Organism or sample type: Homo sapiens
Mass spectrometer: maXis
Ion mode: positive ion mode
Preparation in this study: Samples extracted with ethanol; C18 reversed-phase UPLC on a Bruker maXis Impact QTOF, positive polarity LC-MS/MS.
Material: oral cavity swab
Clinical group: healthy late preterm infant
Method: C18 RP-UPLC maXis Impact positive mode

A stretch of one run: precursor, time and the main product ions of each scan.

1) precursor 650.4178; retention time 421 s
strong (>30%): 337.110 133.088 247.209 89.061
medium (5-30%): 291.236 144.080 407.211 177.115 451.238 121.067 338.114 184.076 625.367 495.264 647.382 165.093 646.887 625.868 371.215 363.181 353.206 147.083 166.093 149.098 647.886 85.104 617.381 539.295

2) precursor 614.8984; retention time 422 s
strong (>30%): 133.087 319.227 247.208 177.113 89.061 121.066 291.234
medium (5-30%): 144.079 166.093 165.092 451.236 147.081 124.081 407.209 149.097 495.264 102.070 320.233 188.106 221.142 135.082 613.035 87.046 131.071 155.103 248.212 452.238 163.113

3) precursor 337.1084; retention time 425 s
strong (>30%): 337.110
medium (5-30%): 335.187 183.141 197.014 273.107
weak (<5%): 135.116 105.037 215.024 163.077

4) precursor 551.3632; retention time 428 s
strong (>30%): 551.367
weak (<5%): 133.089 548.838 548.334 549.339 121.067 177.115 89.063 247.212 407.214 495.267 165.096 425.220 451.239 465.265 331.188 287.152 85.104 199.098 93.071 135.083 337.109 166.093 149.099 144.082

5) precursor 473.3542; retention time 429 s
strong (>30%): 473.357
weak (<5%): 427.330 89.062 381.322 133.087 428.332 471.304 221.051 382.326 471.341 277.103 239.060 371.217 429.336 470.255 207.060 177.115 261.113 289.186 200.072 149.061 219.172 407.216 121.064 167.151 339.277

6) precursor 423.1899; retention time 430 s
strong (>30%): 423.189 301.149
medium (5-30%): 420.292 371.222 421.299 302.153
weak (<5%): 353.209 180.994 105.037 372.226 163.057 301.083 152.999 163.079 421.244 133.088 89.061 419.294 162.982

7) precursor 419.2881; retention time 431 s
strong (>30%): 419.289
medium (5-30%): 163.079
weak (<5%): 301.149 105.037 371.221 293.143 353.212 163.058 164.083 142.064 333.173 417.276 416.759 207.052 372.224 155.077 112.054 135.123 171.071

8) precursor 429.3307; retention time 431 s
strong (>30%): 429.331
weak (<5%): 324.335 369.184 105.036 251.087 406.266 89.064 133.089 371.217 163.079 215.030 353.207 207.058 95.089 277.100 233.046 406.785 371.183 427.313

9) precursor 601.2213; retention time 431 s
strong (>30%): 601.221
medium (5-30%): 381.104 233.084
weak (<5%): 382.106 479.181 365.146 234.087 133.089 599.375 261.116 89.062 163.079 480.183 177.117 105.037 261.227 421.137 149.063 121.068

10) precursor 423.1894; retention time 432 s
strong (>30%): 423.189
medium (5-30%): 301.148 420.290 421.293 371.218 302.149 353.208
weak (<5%): 180.993 372.224 274.188 163.053 163.082 152.998 253.055 303.159 335.203

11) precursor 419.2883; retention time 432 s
strong (>30%): 419.288
medium (5-30%): 163.080
weak (<5%): 371.220 301.148 105.035 293.142 353.217 151.006 141.022 89.063 169.016 142.064 197.016 372.229 417.251 171.067 415.191 123.011 133.090

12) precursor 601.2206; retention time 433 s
strong (>30%): 601.221
medium (5-30%): 381.104 233.083 479.180
weak (<5%): 382.108 480.183 133.089 234.087 365.146 599.372 89.062 261.114 149.063 177.115 163.080 421.138 261.228 121.068 85.105 366.151

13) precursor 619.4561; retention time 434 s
strong (>30%): 619.457
medium (5-30%): 540.020 617.441 478.002 558.030
weak (<5%): 476.006 455.999 393.980 413.985 617.387 415.983 331.960 541.026 617.886 351.968 457.995 133.089 289.951 353.963 287.952 89.063 373.970 479.000 395.974

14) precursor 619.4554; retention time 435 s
strong (>30%): 619.456
medium (5-30%): 540.020
weak (<5%): 478.001 558.032 617.438 476.006 393.980 455.997 415.982 413.986 541.022 331.961 351.967 133.089 457.999

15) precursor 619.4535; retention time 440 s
strong (>30%): 619.454
medium (5-30%): 540.019
weak (<5%): 477.998 558.029 476.003 455.997 393.979 415.982 413.985

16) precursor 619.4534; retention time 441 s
strong (>30%): 619.453
medium (5-30%): 540.017
weak (<5%): 477.999 558.028 476.003 393.979 455.997 415.982 331.959 413.987

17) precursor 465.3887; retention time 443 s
strong (>30%): 133.089 89.062 177.115
medium (5-30%): 85.104 463.309 283.179 71.088 239.153 296.201 99.119 107.074 333.195 127.150 389.269 151.097 111.120 134.093 117.090 419.236 113.136 289.169 195.126
weak (<5%): 318.211 83.089 124.086 233.074 97.106 277.098

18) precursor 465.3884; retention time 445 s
strong (>30%): 89.062 133.088 177.115
medium (5-30%): 85.104 71.088 134.090 283.180 296.200 463.318 127.151 178.117 239.154 195.127 111.119 230.158 183.211
weak (<5%): 90.065 289.168 333.194 107.073 163.080 318.213 252.173

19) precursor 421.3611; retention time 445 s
strong (>30%): 89.063 133.089 274.185
medium (5-30%): 239.155 85.104 180.990 177.115 71.088 90.065 195.126 134.090 355.223 83.088 419.288 99.119 387.223 105.032
weak (<5%): 151.103

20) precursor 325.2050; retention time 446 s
strong (>30%): 325.205
medium (5-30%): 269.141
weak (<5%): 167.063 270.148 149.052 128.989 215.025 277.138 247.050 321.129 265.065 190.991 165.009 197.018 285.071

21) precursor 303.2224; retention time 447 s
strong (>30%): 89.026
medium (5-30%): 71.016 145.089 99.009
weak (<5%): 117.021

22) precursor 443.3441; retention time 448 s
strong (>30%): 443.344
medium (5-30%): 389.179 315.104
weak (<5%): 179.071 259.039 333.115 343.172 371.167 177.032 287.107 390.182 180.993 345.188 277.050 231.044 159.021 316.107 289.123

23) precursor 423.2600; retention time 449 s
strong (>30%): 180.993 152.998 162.982
medium (5-30%): 199.004 134.987
weak (<5%): 237.057 181.996

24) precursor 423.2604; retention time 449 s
strong (>30%): 180.993 152.998 162.982
medium (5-30%): 199.004 134.987
weak (<5%): 181.996 237.057

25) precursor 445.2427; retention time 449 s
strong (>30%): 443.344 445.243
medium (5-30%): 389.178 315.104 179.071 259.039 333.115

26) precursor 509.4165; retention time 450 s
strong (>30%): 296.199 133.089 89.062 296.701
medium (5-30%): 177.116 85.104 507.317 441.167 367.092 327.209 71.088 180.994 183.213 297.201 283.183 385.104 397.175 127.151 239.153 134.091 341.111 369.178 90.067
weak (<5%): 205.094 99.119 257.051 113.135 131.072

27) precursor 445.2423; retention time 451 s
strong (>30%): 443.344
medium (5-30%): 445.243 389.179 315.103 179.071 259.039
weak (<5%): 333.114

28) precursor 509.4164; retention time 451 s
strong (>30%): 89.062 133.088 296.198 177.115
medium (5-30%): 85.104 296.700 507.321 441.169 327.205 71.088 274.185 183.216 127.150 134.091 205.096 367.092 385.098 90.066 195.125 113.135 285.047 111.119 283.185
weak (<5%): 87.047 178.119 465.384 288.901 239.153

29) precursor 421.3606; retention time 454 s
strong (>30%): 180.992 152.997 162.982
medium (5-30%): 199.003 134.986 89.062
weak (<5%): 237.055 133.088 181.996

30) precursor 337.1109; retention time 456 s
strong (>30%): 337.111
medium (5-30%): 251.084 207.059 277.102 233.073 161.065 227.110
weak (<5%): 150.068 197.023 318.206 298.281 321.132 280.267 335.187
